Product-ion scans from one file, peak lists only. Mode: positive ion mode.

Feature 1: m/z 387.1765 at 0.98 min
86.0970 [62], 97.0288 [67], 132.1021 [66], 154.9851 [53]
192.0658 [69], 197.1286 [82], 214.9886 [44], 243.1348 [100]
248.9023 [92], 266.9116 [80], 308.9038 [67], 351.1549 [58]

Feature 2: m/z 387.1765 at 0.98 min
86.0968 [65], 92.0283 [59], 97.0288 [86], 154.9851 [100]
192.0660 [76], 243.1343 [92], 248.9001 [70], 266.9112 [91]
308.9032 [75], 308.9758 [56], 351.1533 [66]

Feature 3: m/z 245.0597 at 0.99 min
61.0112 [7], 79.0215 [100], 84.9599 [22], 88.9527 [15]
92.0265 [10], 98.9753 [16], 116.9855 [7], 157.0112 [27]
158.9963 [10], 166.9949 [30], 177.0068 [17], 180.9840 [16]
184.9769 [16], 185.0052 [68], 231.0535 [14]

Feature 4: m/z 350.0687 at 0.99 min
268.0613 [48], 350.0687 [100]

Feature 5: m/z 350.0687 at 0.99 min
98.9753 [4], 135.0443 [4], 145.0282 [5], 163.0389 [100]
164.0419 [10], 170.9967 [4], 177.0074 [5], 182.9960 [4]
189.0076 [6], 201.0066 [10], 219.0178 [12], 237.0291 [4]
243.0176 [6], 261.0281 [20], 272.0542 [21], 279.0388 [7]
281.0598 [22], 311.0612 [20]

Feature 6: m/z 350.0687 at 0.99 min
79.0216 [8], 92.0303 [9], 145.0288 [7], 163.0390 [100]
164.0425 [7], 201.0074 [10], 219.0170 [9], 243.0167 [7]
261.0283 [21], 272.0546 [18], 279.0387 [10], 281.0605 [23]
311.0612 [22]

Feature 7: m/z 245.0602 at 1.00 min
206.0534 [32], 245.0602 [100]

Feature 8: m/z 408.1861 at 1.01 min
176.0085 [20], 177.0061 [4], 179.0168 [3], 183.9946 [3]
191.9773 [2], 219.0098 [2], 221.0054 [1], 228.9647 [2]
240.9871 [7], 247.0044 [1], 256.9594 [12], 258.9554 [1]
273.9622 [5], 275.0417 [4], 295.1802 [100], 296.1835 [23]
297.1868 [2], 301.9571 [11], 305.1567 [1], 311.1750 [2]
313.1906 [94], 314.0486 [2], 314.1938 [20], 315.1968 [2]
319.0010 [6], 355.1018 [4], 377.0835 [1], 381.2166 [2]

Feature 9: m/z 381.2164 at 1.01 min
381.2166 [100]

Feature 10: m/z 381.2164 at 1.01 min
293.1638 [7], 349.1909 [50], 381.2169 [100]

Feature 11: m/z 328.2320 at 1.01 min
92.0263 [88], 283.1750 [100], 328.2307 [70]

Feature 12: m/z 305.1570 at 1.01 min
61.0113 [5], 226.9133 [5], 227.0073 [4], 305.1570 [100]

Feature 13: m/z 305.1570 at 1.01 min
61.0113 [13], 92.0293 [15], 226.9134 [15], 227.0058 [11]
305.1567 [100]

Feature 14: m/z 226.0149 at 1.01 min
79.0217 [29], 116.0053 [41], 146.0071 [19], 166.0115 [100]
175.0165 [47], 196.0133 [60]

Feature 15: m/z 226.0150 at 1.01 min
79.0217 [17], 92.0281 [3], 107.0002 [3], 116.0053 [42]
125.0106 [11], 137.0017 [5], 145.0148 [7], 146.0069 [13]
148.0014 [6], 157.0068 [5], 166.0117 [100], 175.0169 [63]
178.0246 [4], 187.0077 [12], 196.0133 [52]

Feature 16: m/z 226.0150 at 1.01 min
61.0114 [9], 79.0218 [28], 92.0268 [18], 116.0053 [45]
136.0098 [9], 145.0151 [11], 146.0070 [14], 148.0005 [10]
157.0062 [11], 166.0118 [100], 175.0170 [73], 176.0703 [15]
187.0085 [10], 196.0131 [47]

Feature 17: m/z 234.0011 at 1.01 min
79.0217 [44], 150.0316 [10], 164.9930 [21], 173.9979 [100]
178.0265 [15], 194.9943 [77], 203.9998 [12]

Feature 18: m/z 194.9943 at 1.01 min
194.9943 [100]

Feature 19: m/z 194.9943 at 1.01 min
79.0220 [36], 135.0443 [26], 138.0665 [68], 163.0387 [100]
173.9987 [29]

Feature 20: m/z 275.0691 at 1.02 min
275.0691 [100]

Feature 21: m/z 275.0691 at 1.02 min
90.9481 [1], 91.0546 [100], 92.0288 [2], 92.0579 [7]
98.9756 [2], 151.9593 [1], 152.9611 [1], 158.9967 [1]
195.9490 [2], 196.9509 [2], 201.0080 [2], 213.9595 [1]
214.9605 [3], 219.0177 [10], 236.0623 [8], 237.0281 [13]
245.0676 [4], 261.0280 [10]

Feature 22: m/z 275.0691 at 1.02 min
91.0546 [100], 92.0272 [8], 92.0578 [6], 151.9594 [6]
152.9596 [5], 195.9493 [7], 196.9505 [11], 214.9616 [8]
219.0181 [9], 236.0625 [7], 237.0280 [14], 261.0283 [6]

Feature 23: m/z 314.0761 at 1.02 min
275.0691 [100], 276.0687 [7], 277.0645 [3], 314.0761 [27]

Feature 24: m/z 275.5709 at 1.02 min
236.0621 [25], 275.5709 [100]

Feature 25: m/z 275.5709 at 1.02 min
61.0113 [2], 72.9377 [2], 79.0218 [2], 90.9480 [4]
91.0546 [100], 92.0579 [11], 98.9756 [2], 105.9173 [4]
108.9583 [2], 118.9247 [3], 123.9276 [2], 133.9487 [3]
135.9278 [2], 136.9357 [3], 151.9591 [8], 153.9384 [2]
195.9486 [6], 196.9507 [2], 197.9437 [6], 201.0081 [2]
213.9594 [4], 214.9616 [2], 215.9550 [13], 219.0177 [11]
236.0626 [5], 237.0280 [15], 245.0691 [2], 261.0277 [8]

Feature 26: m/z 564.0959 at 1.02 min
236.0621 [6], 275.0691 [100], 276.0687 [7], 277.0645 [3]
283.0552 [4], 349.0892 [4], 353.0836 [3], 452.1440 [9]
453.1494 [3], 455.1515 [48], 456.1541 [9], 457.1579 [2]
478.2281 [10], 479.2310 [2], 511.1841 [14], 512.1863 [4]
517.1223 [8], 533.0953 [12], 534.0969 [3], 535.0962 [2]
562.0999 [2], 564.0959 [31]

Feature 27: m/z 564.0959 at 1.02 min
91.0546 [22], 92.0268 [16], 185.9614 [18], 215.9716 [16]
275.9922 [78], 360.0138 [15], 378.0244 [100], 486.0801 [58]

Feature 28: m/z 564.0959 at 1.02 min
91.0545 [22], 92.0286 [27], 187.9766 [35], 209.9602 [22]
215.9715 [24], 275.9927 [90], 360.0147 [25], 378.0254 [100]
486.0823 [56]

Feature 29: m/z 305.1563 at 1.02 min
283.1756 [17], 300.2047 [96], 305.1563 [100]

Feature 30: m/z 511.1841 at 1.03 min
236.0621 [3], 275.0691 [49], 276.0687 [4], 277.0645 [1]
283.0552 [2], 349.0892 [2], 353.0836 [2], 450.1968 [100]
451.2000 [21], 452.1440 [4], 452.2018 [4], 453.1494 [1]
455.1515 [23], 456.1541 [4], 478.2281 [5], 479.2310 [1]
511.1841 [7]

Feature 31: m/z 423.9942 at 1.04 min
369.0418 [42], 377.9884 [45], 378.9964 [55], 423.9944 [100]

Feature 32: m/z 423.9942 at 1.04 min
79.0218 [26], 151.0387 [53], 345.9804 [100]

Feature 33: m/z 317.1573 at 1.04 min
245.0785 [82], 312.2020 [37], 317.1573 [100]

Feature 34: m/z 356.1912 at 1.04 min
356.1912 [100]

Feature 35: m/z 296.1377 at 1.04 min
295.1457 [1], 295.1524 [1], 295.1802 [100], 295.2149 [1]
296.1832 [21]

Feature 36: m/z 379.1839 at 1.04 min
379.1837 [100]

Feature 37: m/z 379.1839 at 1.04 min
61.0113 [11], 70.0657 [100], 112.0870 [51], 300.9819 [10]
318.9941 [12], 379.1825 [16]

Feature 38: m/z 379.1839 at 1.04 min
70.0658 [100], 112.0872 [62], 379.1823 [16]

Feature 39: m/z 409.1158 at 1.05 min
222.0376 [2], 313.1910 [3], 341.1384 [7], 342.1414 [1]
344.1340 [100], 345.1372 [17], 346.1385 [3], 359.1494 [2]
405.1204 [1], 409.1162 [10]

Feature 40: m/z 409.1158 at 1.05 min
370.1122 [100]

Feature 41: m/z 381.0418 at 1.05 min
220.0284 [23], 365.0537 [35], 372.1653 [14], 375.0241 [27]
381.0418 [100]

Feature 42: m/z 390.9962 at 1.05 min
220.0284 [11], 375.0241 [13], 381.0418 [47], 382.0450 [7]
383.0379 [3], 386.9880 [8], 387.9929 [6], 389.0013 [5]
390.9962 [100]

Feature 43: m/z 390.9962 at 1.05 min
61.0113 [20], 134.9559 [20], 150.9513 [18], 152.9666 [16]
163.0388 [7], 168.9616 [11], 266.9770 [40], 268.9924 [32]
284.9885 [25], 312.9814 [53], 330.9929 [100], 354.0069 [5]
390.9961 [7]

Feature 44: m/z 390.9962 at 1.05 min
61.0113 [16], 92.0272 [19], 134.9567 [14], 149.0233 [11]
150.9508 [27], 152.9669 [20], 168.9620 [16], 266.9772 [37]
268.9928 [37], 284.9885 [24], 312.9813 [56], 330.9934 [100]

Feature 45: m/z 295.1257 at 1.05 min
295.1257 [18], 295.1456 [100], 295.1524 [78]

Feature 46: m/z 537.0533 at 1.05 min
147.0439 [40], 218.9742 [14], 234.9899 [17], 236.9836 [15]
260.9845 [14], 294.9915 [29], 363.0154 [29], 381.0258 [100]
459.0396 [30]

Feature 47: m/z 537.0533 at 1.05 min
92.0247 [30], 92.0306 [31], 147.0440 [48], 234.9907 [31]
363.0175 [31], 381.0276 [100], 459.0390 [32]

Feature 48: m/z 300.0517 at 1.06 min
222.0376 [15], 300.0518 [100]

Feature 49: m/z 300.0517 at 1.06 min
56.9656 [2], 61.0114 [6], 62.0192 [8], 63.9985 [4]
79.0217 [100], 80.0250 [2], 98.9754 [4], 116.9862 [2]
128.9862 [2], 143.0017 [1], 161.0127 [2], 170.9969 [1]
177.0069 [1], 177.9585 [1], 198.9571 [1], 213.0437 [2]
219.0172 [4], 221.9124 [3], 221.9484 [10], 222.0389 [2]
237.0277 [6], 239.0222 [8], 239.9573 [3], 257.0335 [4]

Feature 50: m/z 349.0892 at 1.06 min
92.0291 [5], 349.0894 [100]

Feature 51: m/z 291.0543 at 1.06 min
79.0214 [100], 92.0259 [33], 252.0471 [95]
